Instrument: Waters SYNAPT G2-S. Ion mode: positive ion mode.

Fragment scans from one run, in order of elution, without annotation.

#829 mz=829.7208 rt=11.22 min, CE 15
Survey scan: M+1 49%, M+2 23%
> 145.9715 51;
> 217.0654 20;
> 276.2729 26;
> 313.3708 20;
> 402.1602 54;
> 413.1787 20;
> 483.0718 20;
> 509.4606 34;
> 525.6166 36;
> 543.4570 59;
> 551.4988 42;
> 551.5081 25;
> 552.5016 22;
> 556.1776 24;
> 573.4894 46;
> 574.4843 78;
> 574.4949 40;
> 580.5323 53;
> 613.4803 20;
> 639.5791 25;
> 650.3602 37;
> 660.2824 49;
> 684.3385 21;
> 735.5408 62;
> 737.8319 40;
> 754.0516 21;
> 829.7252 1000

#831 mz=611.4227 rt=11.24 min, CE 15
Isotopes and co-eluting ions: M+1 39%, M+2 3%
> 115.9636 11;
> 247.1239 11;
> 329.2003 17;
> 334.0812 15;
> 355.0654 21;
> 357.8610 10;
> 371.2334 32;
> 387.2317 13;
> 394.0607 10;
> 395.9964 12;
> 447.1757 11;
> 454.2281 11;
> 457.9163 12;
> 459.6620 18;
> 467.3688 46;
> 481.4832 19;
> 491.2978 13;
> 508.8665 14;
> 519.8516 10;
> 520.1445 10;
> 534.8491 10;
> 537.2277 74;
> 545.6666 11;
> 547.0498 14;
> 554.1263 13;
> 558.3341 15;
> 562.4577 18;
> 563.3755 15;
> 566.1273 12;
> 581.7786 18;
> 584.4432 11;
> 594.0183 13;
> 595.1511 18;
> 600.5401 13;
> 609.1788 14;
> 611.4235 1000

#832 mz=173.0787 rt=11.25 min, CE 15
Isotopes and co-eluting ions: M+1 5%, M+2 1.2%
> 131.0723 628;
> 132.0800 588;
> 143.0741 628;
> 148.0900 1000;
> 159.1062 428

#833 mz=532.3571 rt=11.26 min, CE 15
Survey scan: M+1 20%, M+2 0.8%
> 114.0712 844;
> 126.9320 500;
> 151.1502 625;
> 169.1220 1000;
> 194.1550 531;
> 349.9437 1000;
> 386.2371 750;
> 391.2426 500;
> 401.3296 438;
> 532.3525 844

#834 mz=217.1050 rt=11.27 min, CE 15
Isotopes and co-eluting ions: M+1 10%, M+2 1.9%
> 117.0692 441;
> 118.0654 524;
> 120.0719 735;
> 121.0911 794;
> 159.0915 704;
> 160.0789 441;
> 161.0734 912;
> 178.0958 706;
> 217.1072 1000

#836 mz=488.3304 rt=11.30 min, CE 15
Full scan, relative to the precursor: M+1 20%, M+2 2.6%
> 131.9745 133;
> 229.8664 133;
> 339.7294 149;
> 375.9867 141;
> 395.0885 166;
> 429.2957 125;
> 443.2643 208;
> 488.3362 1000

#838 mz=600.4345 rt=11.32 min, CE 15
> 109.1052 769;
> 222.8838 1000;
> 265.2508 731;
> 313.2426 539;
> 371.0683 731;
> 454.0040 731;
> 459.4157 692;
> 525.5654 731;
> 596.3756 885

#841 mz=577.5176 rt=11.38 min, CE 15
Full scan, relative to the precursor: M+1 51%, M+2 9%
> 140.0666 107;
> 215.8189 70;
> 215.9221 74;
> 228.9245 158;
> 247.2446 102;
> 265.2543 200;
> 327.9289 121;
> 344.0872 70;
> 357.0886 79;
> 397.2635 93;
> 439.9632 144;
> 456.7865 65;
> 486.8341 102;
> 549.4351 88;
> 577.5126 1000

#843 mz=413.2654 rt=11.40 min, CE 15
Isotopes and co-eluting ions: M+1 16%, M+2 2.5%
> 301.1427 1000;
> 413.2614 938

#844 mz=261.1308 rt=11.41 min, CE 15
> 106.0677 1000;
> 133.0761 658;
> 149.1072 474;
> 151.0867 526;
> 157.0992 519;
> 159.0914 395;
> 201.1429 631;
> 217.0790 684;
> 261.1303 605

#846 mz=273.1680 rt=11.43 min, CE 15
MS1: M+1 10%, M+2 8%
> 119.0756 627;
> 131.0736 745;
> 138.0841 392;
> 160.0856 726;
> 172.0879 471;
> 174.1266 586;
> 175.0866 529;
> 190.1002 373;
> 199.1100 274;
> 199.2318 510;
> 209.0765 569;
> 214.1194 469;
> 229.1363 549;
> 230.0945 1000;
> 232.1307 392;
> 254.2576 314;
> 273.1651 745

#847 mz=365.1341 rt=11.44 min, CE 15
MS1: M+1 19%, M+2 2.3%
> 245.1659 428;
> 309.0053 1000;
> 326.2400 457;
> 326.9605 657;
> 365.1328 457
